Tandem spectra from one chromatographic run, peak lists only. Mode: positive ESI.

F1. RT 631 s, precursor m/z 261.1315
[134.048, 121]
[136.074, 138]
[152.936, 157]
[160.016, 111]
[172.969, 266]
[191.090, 119]
[197.146, 149]
[222.067, 125]
[238.941, 113]
[261.130, 999]

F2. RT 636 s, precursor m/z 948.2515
[224.852, 132]
[325.218, 184]
[327.229, 999]
[328.229, 300]
[329.245, 415]
[330.245, 144]
[644.007, 264]
[857.591, 141]
[878.352, 104]
[903.025, 99]

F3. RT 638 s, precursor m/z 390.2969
[155.062, 145]
[219.212, 142]
[227.009, 131]
[281.921, 136]
[294.909, 131]
[323.948, 125]
[343.273, 156]
[360.010, 131]
[370.857, 129]
[390.296, 999]

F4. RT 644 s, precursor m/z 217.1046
[119.082, 84]
[152.953, 135]
[166.911, 87]
[168.969, 89]
[173.999, 91]
[200.922, 75]
[217.104, 999]

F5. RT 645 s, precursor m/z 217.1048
[100.991, 125]
[131.044, 119]
[176.034, 94]
[204.120, 117]
[212.098, 78]
[215.129, 90]
[217.103, 999]

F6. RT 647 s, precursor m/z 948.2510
[253.180, 160]
[325.175, 128]
[327.226, 999]
[328.232, 350]
[331.213, 147]
[615.824, 133]
[644.015, 472]
[647.874, 133]
[878.282, 188]
[897.281, 131]

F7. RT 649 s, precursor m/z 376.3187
[169.060, 52]
[185.091, 52]
[215.024, 58]
[229.921, 51]
[285.004, 74]
[337.754, 58]
[342.242, 61]
[359.059, 50]
[372.956, 52]
[376.318, 999]

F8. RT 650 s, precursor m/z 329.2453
[121.098, 90]
[226.107, 75]
[262.921, 72]
[271.231, 120]
[283.903, 72]
[289.165, 77]
[294.902, 75]
[327.176, 77]
[327.229, 365]
[329.246, 999]

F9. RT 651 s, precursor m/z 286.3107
[106.078, 81]
[145.089, 80]
[168.096, 83]
[172.122, 100]
[189.169, 80]
[199.146, 81]
[259.243, 96]
[261.066, 95]
[284.335, 99]
[286.308, 999]

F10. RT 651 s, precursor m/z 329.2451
[115.958, 98]
[144.946, 108]
[202.166, 106]
[248.905, 98]
[265.000, 233]
[285.290, 114]
[286.308, 139]
[287.307, 114]
[327.230, 681]
[329.244, 999]

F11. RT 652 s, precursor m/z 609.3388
[240.030, 143]
[246.190, 115]
[274.116, 143]
[313.220, 168]
[324.901, 145]
[359.833, 134]
[461.795, 134]
[513.843, 117]
[578.095, 120]
[609.335, 999]

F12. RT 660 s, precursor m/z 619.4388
[125.989, 209]
[290.927, 196]
[351.959, 236]
[353.957, 259]
[395.967, 195]
[415.972, 257]
[475.995, 507]
[477.986, 367]
[540.004, 999]
[558.016, 369]

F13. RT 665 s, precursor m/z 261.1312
[107.082, 106]
[174.128, 98]
[180.953, 119]
[217.955, 142]
[220.930, 94]
[222.121, 115]
[232.967, 113]
[243.173, 100]
[255.001, 127]
[261.131, 999]

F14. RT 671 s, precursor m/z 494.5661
[177.132, 122]
[223.949, 118]
[323.941, 118]
[338.178, 120]
[415.251, 120]
[422.329, 120]
[431.818, 104]
[442.537, 106]
[469.823, 99]
[494.564, 999]

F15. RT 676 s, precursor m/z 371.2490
[247.932, 999]
[250.975, 523]
[251.180, 541]
[304.911, 551]
[311.297, 523]
[331.257, 551]
[339.002, 551]
[343.152, 579]
[355.955, 570]
[369.172, 523]

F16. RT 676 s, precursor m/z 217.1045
[134.939, 89]
[135.928, 74]
[154.078, 119]
[188.060, 91]
[199.990, 95]
[205.102, 150]
[205.128, 126]
[215.255, 60]
[217.104, 999]

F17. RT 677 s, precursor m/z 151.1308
[106.066, 31]
[107.072, 23]
[120.080, 103]
[134.096, 346]
[135.104, 999]
[136.107, 108]
[148.113, 21]
[151.131, 170]

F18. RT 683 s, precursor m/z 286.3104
[147.114, 66]
[229.218, 82]
[231.199, 64]
[232.970, 73]
[243.111, 73]
[258.929, 64]
[266.087, 70]
[280.933, 76]
[284.211, 109]
[286.310, 999]

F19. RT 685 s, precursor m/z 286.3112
[123.088, 92]
[128.151, 74]
[152.149, 106]
[161.133, 75]
[172.085, 100]
[188.926, 86]
[198.103, 88]
[269.228, 143]
[271.241, 96]
[286.310, 999]

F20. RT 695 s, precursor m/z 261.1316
[101.019, 128]
[101.945, 100]
[147.079, 122]
[188.953, 124]
[203.143, 111]
[218.885, 98]
[228.144, 128]
[236.948, 96]
[259.278, 100]
[261.130, 999]

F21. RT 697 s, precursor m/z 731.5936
[158.960, 126]
[184.072, 999]
[223.996, 162]
[474.758, 124]
[517.816, 120]
[580.889, 112]
[589.561, 156]
[591.556, 262]
[620.803, 144]
[731.602, 282]

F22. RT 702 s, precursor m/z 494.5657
[107.058, 70]
[270.327, 79]
[310.921, 62]
[318.821, 69]
[319.198, 81]
[437.132, 61]
[472.130, 83]
[491.322, 60]
[492.299, 66]
[494.565, 999]

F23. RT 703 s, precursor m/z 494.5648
[176.901, 70]
[180.886, 86]
[228.932, 78]
[242.284, 118]
[352.326, 68]
[355.955, 82]
[356.909, 83]
[379.096, 70]
[472.234, 70]
[494.566, 999]

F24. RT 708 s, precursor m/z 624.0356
[269.938, 35]
[331.955, 53]
[393.970, 57]
[413.972, 57]
[455.985, 37]
[475.993, 62]
[477.986, 48]
[540.006, 168]
[558.015, 35]
[622.030, 999]

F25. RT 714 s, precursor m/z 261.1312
[120.995, 78]
[154.936, 119]
[165.162, 81]
[180.953, 75]
[195.084, 97]
[220.085, 97]
[222.180, 131]
[245.223, 79]
[259.102, 78]
[261.130, 999]

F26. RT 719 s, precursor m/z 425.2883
[159.108, 102]
[162.946, 123]
[214.928, 104]
[220.933, 104]
[351.318, 140]
[386.275, 127]
[387.172, 110]
[415.292, 117]
[423.787, 106]
[425.286, 999]

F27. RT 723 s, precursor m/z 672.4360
[135.006, 117]
[181.950, 98]
[366.139, 110]
[382.853, 119]
[450.261, 117]
[525.229, 110]
[615.775, 108]
[633.112, 140]
[670.648, 170]
[672.434, 999]

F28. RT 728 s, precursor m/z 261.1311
[101.947, 80]
[135.004, 90]
[259.095, 84]
[259.287, 65]
[261.131, 999]

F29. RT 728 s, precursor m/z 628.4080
[135.001, 80]
[200.951, 80]
[262.925, 81]
[376.211, 104]
[396.904, 85]
[533.866, 78]
[570.745, 91]
[625.408, 77]
[626.055, 86]
[628.409, 999]

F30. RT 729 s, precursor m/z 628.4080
[178.911, 99]
[310.234, 91]
[371.953, 95]
[398.230, 131]
[420.973, 95]
[478.826, 91]
[562.880, 99]
[622.386, 100]
[626.025, 102]
[628.405, 999]

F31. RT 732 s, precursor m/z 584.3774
[120.988, 79]
[166.092, 100]
[183.211, 120]
[338.914, 85]
[362.928, 84]
[417.851, 85]
[484.368, 90]
[573.892, 69]
[582.429, 84]
[584.381, 999]

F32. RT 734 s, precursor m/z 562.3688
[150.976, 109]
[220.933, 107]
[221.146, 112]
[286.899, 96]
[340.047, 93]
[345.204, 101]
[357.895, 96]
[523.347, 99]
[554.619, 151]
[562.366, 999]

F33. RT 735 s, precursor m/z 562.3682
[280.980, 67]
[509.279, 61]
[517.324, 68]
[531.643, 87]
[559.366, 84]
[559.419, 90]
[559.853, 82]
[559.894, 82]
[560.421, 110]
[562.368, 999]

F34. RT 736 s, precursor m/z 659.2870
[129.054, 61]
[136.981, 46]
[272.958, 56]
[283.213, 44]
[391.160, 52]
[473.852, 54]
[489.912, 51]
[563.522, 52]
[617.166, 63]
[659.283, 999]

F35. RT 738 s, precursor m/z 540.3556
[200.863, 61]
[200.956, 64]
[350.684, 54]
[355.084, 58]
[391.141, 58]
[393.956, 55]
[394.232, 55]
[462.048, 67]
[472.897, 62]
[540.355, 999]

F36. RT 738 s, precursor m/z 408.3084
[178.121, 161]
[184.071, 999]
[221.174, 226]
[236.160, 157]
[250.180, 199]
[264.268, 269]
[266.172, 235]
[270.975, 193]
[398.341, 155]
[398.835, 157]

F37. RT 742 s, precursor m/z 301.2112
[134.099, 75]
[217.101, 76]
[240.246, 66]
[257.246, 61]
[258.249, 218]
[259.260, 71]
[273.218, 64]
[276.269, 64]
[299.352, 78]
[301.210, 999]

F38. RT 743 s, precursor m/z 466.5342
[174.143, 99]
[198.027, 82]
[237.214, 100]
[294.141, 85]
[303.224, 124]
[401.134, 100]
[404.930, 108]
[423.385, 99]
[428.379, 100]
[466.534, 999]

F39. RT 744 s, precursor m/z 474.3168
[134.016, 74]
[136.025, 72]
[208.117, 75]
[237.067, 74]
[291.257, 69]
[294.161, 86]
[431.144, 78]
[471.312, 80]
[471.350, 78]
[474.317, 999]

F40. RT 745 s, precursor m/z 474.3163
[135.004, 74]
[184.896, 72]
[220.165, 89]
[232.129, 74]
[250.176, 72]
[270.976, 101]
[471.278, 122]
[471.796, 63]
[472.346, 61]
[474.315, 999]

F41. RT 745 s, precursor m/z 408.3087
[150.089, 233]
[178.121, 301]
[184.071, 342]
[206.153, 161]
[221.174, 526]
[222.181, 157]
[236.161, 422]
[250.177, 999]
[265.268, 168]
[362.305, 205]

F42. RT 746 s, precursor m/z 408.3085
[164.102, 162]
[178.121, 130]
[179.124, 157]
[184.074, 466]
[221.173, 483]
[236.164, 224]
[250.176, 999]
[264.270, 375]
[266.170, 200]
[294.169, 131]

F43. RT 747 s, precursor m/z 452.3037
[96.962, 89]
[135.008, 89]
[239.233, 80]
[252.874, 77]
[253.881, 97]
[309.124, 76]
[387.920, 76]
[426.347, 76]
[427.186, 79]
[452.303, 999]

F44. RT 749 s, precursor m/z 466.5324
[180.953, 80]
[211.105, 89]
[226.041, 96]
[330.906, 87]
[349.180, 80]
[408.209, 84]
[409.363, 93]
[413.801, 84]
[430.294, 152]
[466.533, 999]

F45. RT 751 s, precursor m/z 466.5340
[135.002, 74]
[187.141, 80]
[202.882, 69]
[270.314, 73]
[356.181, 71]
[360.815, 69]
[422.187, 80]
[436.804, 92]
[447.230, 70]
[466.532, 999]

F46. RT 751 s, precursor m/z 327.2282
[135.115, 107]
[137.014, 92]
[192.872, 102]
[207.051, 83]
[233.110, 116]
[261.114, 90]
[284.165, 97]
[284.287, 81]
[285.281, 107]
[327.226, 999]

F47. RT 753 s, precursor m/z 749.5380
[184.072, 302]
[287.236, 89]
[339.086, 99]
[367.198, 85]
[462.198, 90]
[479.893, 105]
[565.357, 108]
[606.582, 102]
[746.500, 101]
[749.533, 999]

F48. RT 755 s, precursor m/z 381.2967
[107.968, 96]
[111.067, 96]
[158.965, 98]
[187.008, 152]
[338.344, 137]
[339.184, 143]
[343.207, 135]
[363.307, 108]
[379.290, 133]
[381.296, 999]

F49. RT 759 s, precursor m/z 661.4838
[134.997, 80]
[416.306, 62]
[417.188, 75]
[479.453, 64]
[488.859, 70]
[559.175, 68]
[559.297, 81]
[658.581, 66]
[659.978, 67]
[661.484, 999]

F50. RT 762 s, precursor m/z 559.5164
[135.006, 127]
[174.995, 134]
[261.185, 123]
[304.144, 159]
[305.245, 134]
[355.940, 125]
[426.319, 139]
[490.295, 127]
[515.216, 173]
[559.513, 999]

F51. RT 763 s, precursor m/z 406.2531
[184.073, 390]
[193.110, 63]
[196.112, 331]
[197.111, 110]
[264.267, 84]
[265.267, 81]
[349.307, 64]
[391.224, 69]
[398.834, 73]
[406.252, 999]

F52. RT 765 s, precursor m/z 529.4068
[218.100, 141]
[265.166, 107]
[295.152, 101]
[339.244, 197]
[399.964, 161]
[431.768, 101]
[471.287, 99]
[484.360, 150]
[495.832, 107]
[529.409, 999]

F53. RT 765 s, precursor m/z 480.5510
[111.052, 136]
[135.004, 119]
[149.050, 122]
[176.026, 117]
[213.158, 124]
[263.215, 139]
[383.301, 115]
[439.311, 134]
[477.326, 156]
[480.545, 999]

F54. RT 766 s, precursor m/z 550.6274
[109.075, 73]
[197.972, 59]
[200.951, 105]
[226.946, 63]
[299.346, 62]
[358.313, 75]
[359.671, 94]
[419.325, 59]
[458.939, 66]
[550.625, 999]

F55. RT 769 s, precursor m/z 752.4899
[184.074, 95]
[226.954, 166]
[306.289, 89]
[571.523, 93]
[589.553, 150]
[709.522, 224]
[710.530, 144]
[749.467, 92]
[750.020, 139]
[752.485, 999]

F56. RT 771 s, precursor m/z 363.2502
[113.098, 102]
[158.964, 270]
[170.964, 97]
[184.074, 91]
[226.949, 300]
[226.973, 104]
[227.949, 99]
[325.207, 80]
[335.155, 82]
[363.251, 999]

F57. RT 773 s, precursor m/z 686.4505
[184.075, 48]
[195.100, 43]
[278.895, 42]
[306.122, 39]
[357.252, 39]
[358.219, 42]
[362.926, 49]
[503.310, 46]
[619.807, 39]
[686.449, 999]

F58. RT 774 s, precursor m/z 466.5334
[123.944, 88]
[134.999, 89]
[160.021, 94]
[161.138, 112]
[260.937, 73]
[270.321, 80]
[270.972, 89]
[278.191, 77]
[435.290, 86]
[466.532, 999]

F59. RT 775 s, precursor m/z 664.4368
[177.124, 98]
[311.299, 119]
[369.922, 92]
[415.876, 75]
[538.008, 79]
[597.312, 93]
[646.609, 77]
[661.961, 102]
[662.606, 97]
[664.437, 999]

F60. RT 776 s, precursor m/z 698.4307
[117.073, 123]
[256.969, 157]
[270.978, 125]
[331.217, 125]
[481.787, 161]
[561.521, 161]
[581.143, 129]
[664.439, 957]
[664.940, 999]
[665.434, 383]

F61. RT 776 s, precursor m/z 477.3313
[148.950, 226]
[168.134, 226]
[184.885, 218]
[200.956, 251]
[209.916, 243]
[270.976, 218]
[280.150, 235]
[435.336, 202]
[475.324, 999]
[477.336, 918]

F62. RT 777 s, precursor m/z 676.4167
[200.952, 201]
[278.912, 109]
[326.299, 100]
[472.906, 141]
[494.566, 106]
[609.920, 155]
[642.430, 999]
[642.930, 645]
[643.424, 245]
[643.934, 149]

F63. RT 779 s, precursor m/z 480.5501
[97.101, 63]
[226.952, 64]
[242.284, 56]
[243.947, 59]
[293.906, 73]
[306.850, 55]
[435.948, 77]
[477.344, 118]
[478.315, 59]
[480.552, 999]

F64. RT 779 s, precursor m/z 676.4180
[200.952, 268]
[227.964, 215]
[242.854, 222]
[420.803, 196]
[474.943, 199]
[493.466, 209]
[642.429, 999]
[642.938, 594]
[643.446, 290]
[643.954, 235]

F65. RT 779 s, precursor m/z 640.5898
[135.006, 620]
[150.131, 842]
[255.237, 638]
[264.269, 860]
[283.267, 990]
[311.301, 999]
[505.287, 592]
[620.603, 934]
[621.607, 647]
[640.596, 629]

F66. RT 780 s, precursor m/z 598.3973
[200.948, 27]
[226.944, 36]
[265.176, 27]
[265.257, 30]
[273.185, 27]
[523.543, 24]
[525.544, 27]
[531.870, 24]
[567.925, 38]
[598.397, 999]

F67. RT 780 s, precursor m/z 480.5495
[135.004, 73]
[184.077, 93]
[199.141, 71]
[212.197, 73]
[244.165, 111]
[293.159, 74]
[310.837, 73]
[421.325, 74]
[440.321, 74]
[480.548, 999]

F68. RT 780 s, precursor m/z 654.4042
[244.983, 121]
[299.239, 117]
[340.209, 129]
[514.886, 117]
[584.906, 137]
[619.188, 127]
[620.406, 999]
[620.904, 712]
[621.416, 441]
[621.910, 183]

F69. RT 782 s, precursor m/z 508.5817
[135.002, 59]
[176.928, 62]
[213.088, 62]
[239.199, 73]
[336.928, 62]
[370.910, 64]
[461.291, 62]
[465.348, 59]
[467.312, 65]
[508.580, 999]

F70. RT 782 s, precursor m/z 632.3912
[158.965, 120]
[159.096, 104]
[362.926, 108]
[366.878, 104]
[462.347, 108]
[576.393, 104]
[598.392, 919]
[598.899, 999]
[599.398, 447]
[599.906, 198]

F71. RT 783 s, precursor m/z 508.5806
[216.928, 70]
[256.303, 48]
[271.326, 52]
[285.226, 50]
[285.347, 55]
[425.337, 48]
[474.338, 67]
[505.415, 63]
[506.571, 48]
[508.582, 999]

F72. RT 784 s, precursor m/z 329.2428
[127.110, 104]
[154.132, 102]
[229.194, 70]
[268.276, 70]
[271.241, 73]
[286.285, 153]
[304.227, 73]
[327.162, 78]
[327.228, 231]
[329.241, 999]

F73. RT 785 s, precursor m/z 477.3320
[173.081, 84]
[190.175, 116]
[228.282, 128]
[256.778, 87]
[433.345, 89]
[474.372, 99]
[474.381, 87]
[475.321, 392]
[475.397, 124]
[477.332, 999]

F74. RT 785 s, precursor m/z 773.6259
[184.074, 200]
[195.097, 247]
[329.243, 205]
[467.365, 174]
[489.348, 200]
[489.379, 266]
[495.398, 190]
[517.388, 166]
[771.605, 392]
[773.620, 999]

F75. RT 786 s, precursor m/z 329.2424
[158.963, 153]
[184.883, 107]
[192.974, 107]
[261.130, 107]
[265.081, 103]
[290.110, 107]
[309.151, 110]
[327.183, 123]
[327.226, 160]
[329.242, 999]

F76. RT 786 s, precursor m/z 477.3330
[135.004, 252]
[270.975, 144]
[381.331, 156]
[417.172, 170]
[440.078, 175]
[475.319, 300]
[475.379, 144]
[475.457, 175]
[475.830, 209]
[477.332, 999]

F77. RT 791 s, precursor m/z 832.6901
[146.983, 159]
[158.963, 192]
[184.073, 999]
[652.600, 313]
[653.593, 170]
[776.593, 172]
[830.570, 155]
[830.678, 141]
[830.733, 198]
[832.692, 315]

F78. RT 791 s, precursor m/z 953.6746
[134.999, 139]
[200.954, 82]
[226.949, 80]
[270.164, 83]
[270.981, 114]
[494.566, 71]
[594.838, 77]
[597.512, 95]
[821.645, 67]
[953.677, 999]

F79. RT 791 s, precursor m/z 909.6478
[134.999, 50]
[200.951, 48]
[226.951, 62]
[227.949, 51]
[286.997, 48]
[421.153, 48]
[734.844, 47]
[774.539, 50]
[861.764, 47]
[909.648, 999]

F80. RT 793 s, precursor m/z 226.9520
[107.087, 493]
[120.081, 782]
[141.983, 650]
[143.957, 710]
[145.928, 566]
[166.164, 999]
[166.184, 758]
[181.176, 626]
[184.203, 698]
[213.123, 506]

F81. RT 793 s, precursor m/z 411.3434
[158.965, 118]
[161.067, 89]
[173.058, 141]
[184.068, 112]
[226.952, 70]
[334.310, 68]
[368.962, 114]
[409.384, 74]
[409.771, 95]
[411.346, 999]

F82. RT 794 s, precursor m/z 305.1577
[136.116, 139]
[215.173, 96]
[262.893, 108]
[277.896, 126]
[285.229, 85]
[287.152, 65]
[303.123, 128]
[303.183, 87]
[303.218, 105]
[305.156, 999]

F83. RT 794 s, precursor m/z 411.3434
[135.004, 118]
[137.910, 86]
[143.055, 108]
[144.073, 89]
[148.980, 111]
[184.073, 86]
[204.086, 86]
[264.259, 98]
[296.299, 89]
[411.342, 999]

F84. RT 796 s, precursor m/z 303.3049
[123.112, 999]
[176.150, 541]
[211.155, 721]
[213.015, 763]
[257.164, 541]

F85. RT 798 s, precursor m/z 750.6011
[226.961, 40]
[262.238, 44]
[301.140, 131]
[360.321, 43]
[362.924, 41]
[409.327, 71]
[413.264, 999]
[413.339, 40]
[414.271, 334]
[587.523, 56]

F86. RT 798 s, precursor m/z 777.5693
[112.118, 38]
[146.985, 65]
[184.076, 54]
[185.116, 39]
[441.289, 52]
[773.618, 84]
[774.625, 62]
[775.078, 40]
[775.669, 43]
[777.569, 999]

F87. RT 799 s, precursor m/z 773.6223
[177.108, 224]
[184.070, 768]
[226.952, 364]
[270.978, 327]
[273.119, 228]
[430.910, 250]
[505.323, 250]
[641.522, 228]
[771.488, 316]
[773.622, 999]

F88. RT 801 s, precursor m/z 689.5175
[226.951, 50]
[430.916, 37]
[646.983, 35]
[652.451, 40]
[686.443, 42]
[687.112, 34]
[687.248, 39]
[687.427, 35]
[687.811, 35]
[689.516, 999]

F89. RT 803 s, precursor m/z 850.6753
[107.968, 172]
[146.977, 406]
[206.913, 203]
[309.985, 183]
[358.159, 183]
[406.863, 189]
[670.617, 169]
[684.629, 313]
[848.526, 251]
[850.674, 999]

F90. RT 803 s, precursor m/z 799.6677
[136.012, 122]
[136.111, 181]
[146.977, 140]
[184.073, 999]
[200.958, 179]
[226.955, 188]
[242.922, 118]
[413.339, 124]
[796.597, 183]
[799.662, 237]

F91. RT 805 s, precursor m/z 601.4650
[135.002, 54]
[202.863, 32]
[286.872, 36]
[308.327, 28]
[336.957, 31]
[394.874, 48]
[409.263, 29]
[597.897, 29]
[599.473, 60]
[601.464, 999]

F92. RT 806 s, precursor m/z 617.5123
[129.985, 537]
[150.121, 554]
[192.922, 495]
[226.954, 999]
[455.990, 546]
[540.003, 613]
[558.016, 638]
[614.952, 604]
[615.497, 688]
[617.513, 756]

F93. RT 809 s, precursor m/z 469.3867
[129.985, 33]
[214.190, 33]
[226.951, 81]
[268.968, 36]
[384.193, 34]
[405.283, 32]
[466.392, 41]
[466.536, 176]
[467.536, 96]
[469.386, 999]

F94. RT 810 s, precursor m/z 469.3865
[111.079, 42]
[189.145, 47]
[270.976, 62]
[384.958, 56]
[419.329, 46]
[426.360, 42]
[448.295, 42]
[466.532, 77]
[467.537, 122]
[469.384, 999]

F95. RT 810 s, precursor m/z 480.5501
[173.079, 68]
[200.948, 52]
[240.277, 91]
[256.265, 62]
[270.985, 56]
[284.910, 63]
[437.348, 55]
[448.321, 52]
[478.345, 51]
[480.547, 999]

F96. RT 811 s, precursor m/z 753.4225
[167.979, 126]
[184.077, 89]
[309.316, 85]
[469.358, 84]
[685.434, 999]
[686.437, 323]
[687.437, 306]
[750.542, 120]
[751.513, 116]
[753.424, 269]

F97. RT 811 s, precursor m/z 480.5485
[134.999, 102]
[173.134, 88]
[341.204, 89]
[383.331, 107]
[395.280, 99]
[466.301, 89]
[466.830, 99]
[478.335, 143]
[478.477, 96]
[480.548, 999]

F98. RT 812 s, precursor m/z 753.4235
[120.968, 89]
[125.134, 77]
[445.275, 120]
[685.435, 999]
[686.299, 77]
[686.437, 494]
[687.442, 317]
[749.510, 92]
[751.528, 74]
[753.424, 194]

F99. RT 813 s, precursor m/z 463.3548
[135.005, 110]
[158.965, 138]
[173.074, 110]
[265.961, 138]
[404.994, 126]
[442.814, 201]
[453.799, 149]
[460.364, 138]
[461.337, 114]
[463.353, 999]

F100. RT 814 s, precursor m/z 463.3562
[127.148, 156]
[135.007, 156]
[183.918, 156]
[226.958, 143]
[245.129, 134]
[268.958, 132]
[340.918, 145]
[393.356, 130]
[442.809, 160]
[463.353, 999]

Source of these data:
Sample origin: Streptococcus vestibularis
Mass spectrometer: maXis
This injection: material: biofilm extract
Title: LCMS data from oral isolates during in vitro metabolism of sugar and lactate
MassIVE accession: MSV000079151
